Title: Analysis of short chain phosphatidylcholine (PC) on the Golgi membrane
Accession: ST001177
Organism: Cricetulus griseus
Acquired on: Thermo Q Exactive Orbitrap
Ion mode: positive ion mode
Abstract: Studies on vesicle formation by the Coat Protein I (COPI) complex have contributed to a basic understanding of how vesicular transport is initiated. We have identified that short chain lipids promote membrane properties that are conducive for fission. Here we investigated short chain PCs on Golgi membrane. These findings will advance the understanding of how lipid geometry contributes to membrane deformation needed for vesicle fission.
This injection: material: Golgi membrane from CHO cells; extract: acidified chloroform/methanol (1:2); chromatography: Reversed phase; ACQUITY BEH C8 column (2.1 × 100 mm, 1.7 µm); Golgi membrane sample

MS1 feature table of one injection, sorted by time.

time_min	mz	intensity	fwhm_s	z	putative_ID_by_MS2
1.09	604.385	1.8e7	5	-
1.11	471.307	4.3e7	6	1
1.16	567.364	6.0e6	9	1
1.23	401.159	2.9e7	13	1	C22H25O7+
1.23	359.204	1.3e7	11	1
1.23	441.152	9.1e6	13	1
1.23	283.151	6.8e6	11	1
1.32	571.322	1.1e7	7	1
1.32	451.165	6.0e6	7	1
1.32	427.280	5.4e6	6	1
1.35	283.117	1.8e8	9	1
1.35	449.149	7.0e7	6	1
1.35	448.233	2.8e7	7	1
1.35	420.201	1.7e7	11	1	C22H30NO7+
1.35	466.175	1.4e7	6	-
1.35	393.086	1.3e7	6	-
1.37	385.164	4.0e7	7	1	C22H25O6+
1.37	265.107	2.2e7	10	1	C14H17O5+
1.40	415.175	9.4e6	9	1
1.42	403.175	3.3e7	10	1	C22H27O7+
1.42	425.157	3.0e7	10	1
1.42	827.325	8.5e6	9	1
1.47	255.159	4.3e7	6	1
1.47	371.198	1.1e7	6	1
1.47	272.185	7.2e6	6	1	C14H26NO4+
1.49	468.308	1.8e7	6	1	C22H47NO7P+
1.49	519.319	8.2e6	10	1
1.56	387.180	2.2e9	20	1
1.56	404.206	2.5e8	19	1	C22H30NO6+
1.56	267.122	9.1e7	20	1	C14H19O5+
1.56	263.091	8.0e6	19	-	C14H15O5+
1.56	452.277	6.5e6	6	-	LPE 16:1, C21H42NO7P [M+H]+
1.59	369.169	6.0e7	20	1	C22H25O5+
1.59	409.161	4.4e7	16	1
1.59	281.102	4.1e7	19	1	C14H17O6+
1.59	494.324	1.8e7	7	1
1.66	502.292	2.2e7	7	1
1.68	544.340	1.4e7	6	1	LPC 20:4, C28H50NO7P [M+H]+
1.68	526.293	1.2e7	4	-	LPE 22:6, C27H44NO7P [M+H]+
1.68	520.339	1.0e7	7	1
1.71	425.135	1.7e7	21	1
1.71	339.289	1.1e7	10	1
1.71	790.379	9.6e6	17	1
1.71	583.324	8.5e6	4	-
1.71	463.164	7.6e6	7	1
1.71	795.335	6.9e6	14	-
1.71	568.340	6.8e6	6	1	LPC 22:6, C30H50NO7P [M+H]+
1.71	454.292	5.7e6	6	1	LPE 16:0, C21H44NO7P [M+H]+
1.73	496.339	1.5e8	7	1	LPC 16:0, C24H50NO7P [M+H]+
1.75	528.308	8.1e6	6	1	LPE 22:5, C27H46NO7P [M+H]+
1.78	482.360	3.0e7	7	1	C24H53NO6P+
1.78	480.308	2.8e7	6	1	LPE 18:1, C23H46NO7P [M+H]+
1.78	438.297	2.1e7	7	1
1.78	686.461	9.0e6	7	1
1.80	522.355	4.6e7	9	1	LPC 18:1, C26H52NO7P [M+H]+
1.80	331.130	1.2e7	14	1
1.80	282.279	6.0e6	6	1
1.82	480.344	1.2e7	9	1
1.87	434.761	9.1e6	10	2
1.90	868.516	5.6e6	10	1
2.16	432.238	8.7e7	51	1	C24H34NO6+
2.25	585.338	2.6e7	8	1
2.44	376.259	2.8e7	10	1
2.44	393.285	6.2e6	10	1
2.61	432.250	6.8e6	44	-
2.63	357.170	6.2e6	14	1
3.13	302.160	6.7e6	11	1	C14H24NO6+
3.32	415.175	2.8e7	27	1	C23H27O7+
3.32	460.233	7.7e6	27	1
3.49	269.174	8.2e6	13	1
3.56	209.154	6.1e6	15	1
3.84	387.193	2.7e7	9	1
3.84	432.251	9.3e6	10	1
3.98	447.170	6.6e6	63	1
4.94	369.170	8.3e6	15	1	C22H25O5+
4.94	386.196	5.2e6	14	1	C22H28NO5+
5.05	489.273	5.3e6	10	1
5.73	350.173	7.6e6	14	1
5.96	341.175	7.5e6	13	1
6.17	291.253	7.2e6	27	1	C16H35O4+
6.22	416.256	7.2e6	36	1
6.24	371.198	2.0e7	34	-
6.33	335.279	8.7e6	24	1
6.40	396.332	6.4e6	23	1
6.43	440.358	7.6e6	23	1
6.48	484.384	6.6e6	23	1
7.03	401.159	7.1e6	22	1	C22H25O7+
7.14	507.227	5.4e6	20	1
7.19	385.164	1.0e7	12	1	C22H25O6+
7.26	339.172	5.3e6	15	1
7.39	311.222	3.5e7	13	1	C18H31O4+
7.39	328.248	1.8e7	13	1	C18H34NO4+
7.39	255.159	1.2e7	14	1	C14H23O4+
7.70	503.233	6.1e6	15	1
7.77	522.249	1.2e7	13	1
7.79	505.220	2.9e7	11	1
7.79	550.275	8.8e6	18	-
7.86	449.149	1.9e7	14	1
7.90	355.203	5.6e6	14	1
8.19	590.301	5.8e6	15	1
8.43	355.203	6.3e6	13	1
8.60	496.340	7.6e6	10	1	LPC 16:0, C24H50NO7P [M+H]+
8.63	474.281	7.1e6	10	1
9.11	377.235	7.3e7	13	1
9.14	399.217	9.3e6	14	1
9.21	299.258	6.2e6	29	1	C18H35O3+
9.23	489.227	9.7e7	11	1
9.23	534.285	1.5e7	11	1
9.23	369.169	1.1e7	10	1	C22H25O5+
9.23	397.201	7.3e6	11	1
9.23	506.254	7.1e6	10	1
9.35	581.243	7.2e6	16	1
9.47	517.248	1.3e7	13	1
9.52	561.274	7.6e6	12	1
10.03	670.327	7.5e6	10	1
10.24	623.254	5.7e6	9	1
10.29	581.243	8.6e6	10	1
10.36	686.322	6.9e6	13	1
10.43	465.285	5.3e6	10	1
10.45	440.410	5.4e7	20	1
10.50	653.300	1.2e7	11	1
10.57	362.297	9.8e6	13	2
10.57	505.267	7.7e6	10	1
10.60	553.895	1.6e7	11	2
10.62	581.243	1.1e7	10	1
10.65	315.253	5.6e6	22	1	Dibutyl sebacate, C18H34O4 [M+H]+
10.81	669.295	8.7e6	13	1
10.89	621.274	1.4e7	13	1
10.98	412.306	3.5e7	11	2
11.00	823.604	1.9e7	11	1
11.29	758.029	7.8e6	10	1
11.29	424.415	7.6e6	11	1	C27H54NO2+
11.29	313.273	7.0e6	10	1
11.46	540.426	3.6e8	13	1
11.48	297.278	1.9e7	13	1
11.48	337.271	5.8e6	13	1
11.48	265.252	5.6e6	14	1	C18H33O+
11.58	557.279	8.5e6	11	1
11.58	653.300	5.7e6	11	1
11.67	639.321	2.8e7	11	1
11.67	656.348	8.1e6	10	1
11.72	371.101	2.1e7	26	1
11.72	355.070	1.4e7	26	1
11.86	379.282	5.4e6	24	1
11.98	299.062	9.1e6	19	-
11.98	297.082	5.5e6	20	-
12.01	559.295	2.6e7	11	1
12.01	604.353	5.4e6	11	1
12.17	353.341	5.6e6	10	1
12.22	297.279	5.7e6	13	1
12.32	468.441	6.4e7	14	1
12.44	474.321	1.4e7	11	1
12.48	328.321	5.3e6	17	1
12.53	376.313	1.0e7	21	2
12.56	339.287	5.2e7	13	1
12.58	554.441	1.2e7	10	1
12.60	682.363	3.2e7	30	1
12.60	567.910	1.2e7	9	2
12.65	675.260	5.9e6	24	1
12.67	977.436	1.5e7	16	2
12.77	637.305	2.6e9	14	1
12.77	654.331	9.2e8	14	1
12.77	972.481	1.1e8	13	2
12.77	581.243	9.3e7	13	1
12.77	525.180	2.6e7	11	1
12.77	337.023	2.2e7	13	1
12.79	393.086	3.0e7	11	1
12.79	974.956	1.6e7	14	2
12.79	469.118	6.1e6	13	1
12.84	659.286	5.6e7	11	1
12.89	452.446	6.9e6	9	1
12.91	851.635	2.0e7	9	1
12.91	365.302	1.9e7	7	1
12.94	426.321	3.2e7	10	2
12.98	621.311	2.3e8	11	1
12.98	643.292	1.0e7	13	1
13.01	666.368	1.3e7	11	1
13.05	474.321	5.7e6	10	1
13.15	669.331	7.7e6	10	-
13.22	638.337	1.3e7	10	1
13.25	635.290	5.7e6	10	1
13.29	568.457	3.2e8	13	1
13.36	423.344	5.8e6	14	1
13.39	381.297	5.4e6	23	1
13.44	423.289	7.6e6	13	1	C28H39O3+
13.48	425.305	2.5e7	10	1	C28H41O3+
13.63	311.294	5.4e6	11	1
13.70	621.311	1.4e8	10	1
13.70	666.368	1.7e7	10	1
13.70	643.292	1.0e7	10	1
13.91	381.242	8.8e6	9	1
13.94	445.120	8.6e7	10	1
13.94	429.089	2.8e7	10	1
13.94	494.173	1.0e7	10	1
13.94	237.079	7.6e6	17	1
13.96	371.101	2.7e7	13	1
13.96	355.070	1.6e7	13	1
13.96	601.342	9.7e6	11	1
13.98	554.176	6.5e6	13	1
14.06	391.284	1.6e8	10	1
14.06	279.159	2.3e7	10	1
14.06	436.342	1.9e7	11	1
14.06	803.543	1.3e7	9	1
14.08	413.266	3.6e7	13	1
14.08	429.240	8.9e6	11	1
14.13	325.310	2.0e7	11	1	C21H41O2+
14.15	365.303	8.0e6	9	1
14.18	385.237	1.3e7	10	1
14.25	654.332	7.9e6	10	1
14.29	659.287	1.8e7	9	1
14.29	682.363	1.6e7	11	1
14.29	654.368	7.3e6	10	1
14.32	637.306	2.5e8	9	1
14.32	367.318	2.0e7	10	1
14.32	582.473	1.1e7	10	1
14.37	688.499	5.6e6	10	1
14.39	367.227	1.1e7	11	1
14.46	313.180	2.0e7	9	1	C20H25O3+
14.46	257.117	1.3e7	10	1
14.51	425.305	5.7e6	13	1
14.58	325.310	6.8e6	16	-
14.68	557.209	2.5e7	9	1
14.70	338.341	1.3e7	17	1	FA 22:1 amide, C22H43NO [M+H]+
14.77	623.326	2.3e7	11	1
14.77	681.368	1.3e7	10	1
14.77	751.410	1.0e7	10	1
14.77	698.395	8.7e6	11	1
14.84	451.376	6.7e6	13	1
14.84	411.383	6.4e6	10	1	C26H51O3+
15.03	751.410	1.0e7	10	1
15.03	526.410	6.9e6	10	1
15.11	419.316	7.3e6	26	1	C26H43O4+
15.13	339.326	7.8e6	10	1
15.20	456.347	1.6e7	14	1
15.23	370.250	6.6e6	9	1
15.51	643.389	1.2e7	10	1
15.54	353.341	2.7e7	11	1	C23H45O2+
15.54	393.334	1.2e7	10	1
15.61	628.195	6.0e6	11	1
15.66	508.189	5.3e7	9	1
15.66	568.192	4.6e7	9	1
15.66	642.436	4.0e7	9	1
15.66	625.410	3.2e7	9	1
15.66	519.139	2.3e7	9	1
15.66	371.101	1.9e7	10	1
15.66	237.079	1.9e7	9	1
15.66	355.070	1.1e7	10	1
15.66	503.108	9.4e6	10	1
15.66	459.135	5.9e6	9	1
15.66	299.061	5.5e6	11	-
15.73	367.227	8.4e6	10	-
15.75	368.234	1.6e7	9	1
15.77	342.249	5.9e6	11	3
15.80	512.870	1.2e7	10	2
15.82	369.351	7.2e7	11	1
15.82	503.377	4.2e7	9	1
15.85	585.240	9.2e7	10	1
15.87	549.488	1.1e7	17	1	C35H66O5 [M+H-H2O]+
15.87	526.410	8.2e6	10	1	C30H56NO6+
15.92	429.373	5.8e7	9	1
15.94	675.544	3.0e7	26	1	SM 32:1;O2, C37H75N2O6P [M+H]+
16.13	529.392	6.9e6	21	1
16.16	554.442	6.1e6	9	1
16.18	575.503	1.2e7	23	1
16.28	297.185	7.3e6	9	1	C20H25O2+
16.32	517.392	1.9e7	9	1	C29H57O5S+
16.35	371.281	3.0e7	9	2
16.35	741.554	2.1e7	9	1
16.37	735.415	6.8e6	9	1
16.47	623.312	1.4e7	9	1
16.49	678.507	1.0e8	17	1
16.58	459.386	8.8e7	9	1
16.66	670.468	2.7e7	7	1
16.66	653.441	1.9e7	7	1
16.70	704.522	9.5e7	19	1
16.70	576.465	1.1e7	20	1
16.73	701.559	2.6e7	30	1	SM 34:2;O2, C39H77N2O6P [M+H]+
16.75	531.408	5.0e9	10	1
16.75	345.209	3.2e7	10	1
16.75	513.397	1.2e7	10	1
16.75	273.188	8.7e6	10	1
16.77	534.407	6.3e7	10	1
16.77	553.389	4.6e7	19	1
16.80	569.363	8.9e6	20	1
16.85	613.271	1.3e8	9	1
16.87	564.429	1.4e8	7	1
16.87	547.402	3.5e7	7	1
16.92	692.522	4.6e7	11	1	PC 29:0, C37H74NO8P [M+H]+
16.92	569.384	5.6e6	6	1
16.92	592.461	5.3e6	7	1
16.94	730.538	9.4e7	13	1
16.94	689.559	2.8e7	13	1
16.94	754.538	1.5e7	11	1
16.94	804.553	7.4e6	11	1	PC 38:7, C46H78NO8P [M+H]+
16.99	642.210	1.9e7	9	1
16.99	612.163	1.1e7	9	1
16.99	664.527	7.6e6	13	1	PC O-28:0, C36H74NO7P [M+H]+
17.04	637.308	7.4e6	7	1
17.06	725.556	7.2e6	11	1
17.08	582.207	4.1e7	7	1
17.08	237.079	6.7e6	9	-
17.11	756.553	4.2e7	16	1
17.11	718.537	4.0e7	16	1
17.11	706.578	7.6e6	19	1
17.13	545.423	1.6e7	7	1
17.13	575.503	6.5e6	27	1	C37H68O5 [M+H-H2O]+
17.16	552.160	5.6e6	7	1
17.18	780.553	4.7e7	16	1	PC 36:5, C44H78NO8P [M+H]+
17.20	429.372	9.0e6	9	1	C29H49O2+
17.23	526.885	1.1e7	9	2
17.27	706.538	1.0e9	13	1
17.27	744.553	2.0e7	11	1
17.27	651.343	1.6e7	9	1
17.27	625.519	8.8e6	46	-	C41H70O5 [M+H-H2O]+
17.27	368.234	6.7e6	9	1
17.30	703.575	6.4e8	23	1
17.37	678.544	7.5e6	13	1	PC O-29:0, C37H76NO7P [M+H]+
17.44	732.554	2.2e9	13	1
17.44	806.569	1.3e8	10	1
17.44	339.289	2.1e7	21	1
17.44	887.564	1.1e7	27	1
17.44	770.568	6.3e6	14	1
17.44	492.477	5.7e6	7	1	Cer 32:1;O2, C32H63NO3 [M+H-H2O]+
17.44	601.519	5.4e6	24	1
17.49	559.439	2.4e7	7	1	C32H63O5S+
17.54	729.591	4.5e7	20	1	SM 36:2;O2, C41H81N2O6P [M+H]+
17.54	764.558	3.5e7	10	1
17.54	718.596	9.4e6	11	1
17.56	832.584	5.6e7	10	1	PC 40:7, C48H82NO8P [M+H]+
17.56	762.527	3.9e7	27	1	PS 34:1, C40H76NO10P [M+H]+
17.56	577.519	3.9e7	31	1
17.56	604.538	2.6e7	40	-
17.56	706.592	2.2e7	19	1
17.56	863.564	5.5e6	37	1
17.58	758.569	1.0e9	13	1
17.58	641.303	4.4e8	9	1
17.58	518.493	6.4e6	7	1
17.61	720.554	2.3e8	13	1
17.61	690.509	2.2e7	13	1	C37H73NO8P+
17.61	769.585	1.3e7	10	1
17.61	682.561	1.0e7	13	1
17.61	700.572	8.8e6	13	1	HexCer 34:1;O2, C40H77NO8 [M+H]+
17.63	782.569	2.8e8	13	1
17.63	385.296	3.0e7	9	2
17.63	386.294	1.2e7	7	2
17.68	836.543	2.5e7	21	1	PS 40:6, C46H78NO10P [M+H]+
17.68	717.591	2.4e7	19	-	SM 35:1;O2, C40H81N2O6P [M+H]+
17.70	690.543	3.1e8	13	1	PC O-30:1, C38H76NO7P [M+H]+
17.70	692.558	3.1e8	11	1
17.70	808.584	1.8e8	16	1
17.70	603.534	6.4e7	40	-
17.70	788.543	3.6e7	23	1	PS 36:2, C42H78NO10P [M+H]+
17.73	722.511	5.2e7	10	1	C41H73NO7P+
17.73	834.600	3.9e7	11	1	PC 40:6, C48H84NO8P [M+H]+
17.73	542.287	9.1e6	13	1
17.73	583.508	5.3e6	14	1
17.75	784.584	3.9e8	11	1
17.75	746.569	3.4e8	10	1
17.75	716.524	5.9e7	10	1
17.75	575.503	5.9e6	10	1	C37H68O5 [M+H-H2O]+
17.77	790.574	1.2e8	10	1	PC O-38:7, C46H80NO7P [M+H]+
17.77	627.534	6.2e7	30	1
17.77	740.522	2.0e7	10	1	C41H75NO8P+
17.77	838.558	2.0e7	20	1
17.77	665.339	8.9e6	7	1
17.77	802.558	6.4e6	19	1
17.77	653.550	5.8e6	23	1
17.80	812.543	6.1e6	20	1	C44H79NO10P+
17.82	716.559	2.8e8	13	1
17.84	718.574	5.1e8	14	1
17.84	731.606	1.9e8	17	1	SM 36:1;O2, C41H83N2O6P [M+H]+
17.84	772.584	7.7e7	13	1
17.84	816.590	3.2e7	10	1
17.89	734.569	1.1e9	11	1
17.89	766.537	2.6e7	13	1
17.89	742.538	2.1e7	13	1	C41H77NO8P+
17.92	742.574	9.9e7	11	1	PC O-34:3, C42H80NO7P [M+H]+
17.92	792.589	9.0e7	20	1	PC O-38:6, C46H82NO7P [M+H]+
17.92	818.604	2.7e7	16	1	PC O-40:7, C48H84NO7P [M+H]+
17.92	629.550	1.7e7	30	1
17.92	679.375	1.4e7	7	1
17.94	766.573	1.3e8	11	1	PC O-36:5, C44H80NO7P [M+H]+
17.94	744.590	1.2e8	13	-
17.94	748.527	8.9e7	11	1
17.94	704.559	4.3e7	13	1	PC O-31:1, C39H78NO7P [M+H]+
17.94	814.557	5.8e6	17	-
17.99	768.588	8.7e7	16	1	PC O-36:4, C44H82NO7P [M+H]+
17.99	706.575	6.4e7	14	1	PC O-31:0, C39H80NO7P [M+H]+
17.99	674.512	6.1e7	13	1
17.99	515.413	3.5e7	7	1
17.99	532.439	9.7e6	7	1
17.99	761.530	5.5e6	14	-
18.01	760.585	2.5e9	14	1
18.01	774.542	3.0e7	13	1	C45H77NO7P+
18.06	520.509	3.6e7	10	1	Cer 34:1;O2, C34H67NO3 [M+H-H2O]+
18.06	760.528	1.1e7	16	-
18.06	626.179	6.7e6	7	1
18.08	794.601	5.0e7	26	1	PC O-38:5, C46H84NO7P [M+H]+
18.08	834.600	3.2e7	10	1	PC 40:6, C48H84NO8P [M+H]+
18.08	536.165	2.8e7	7	1
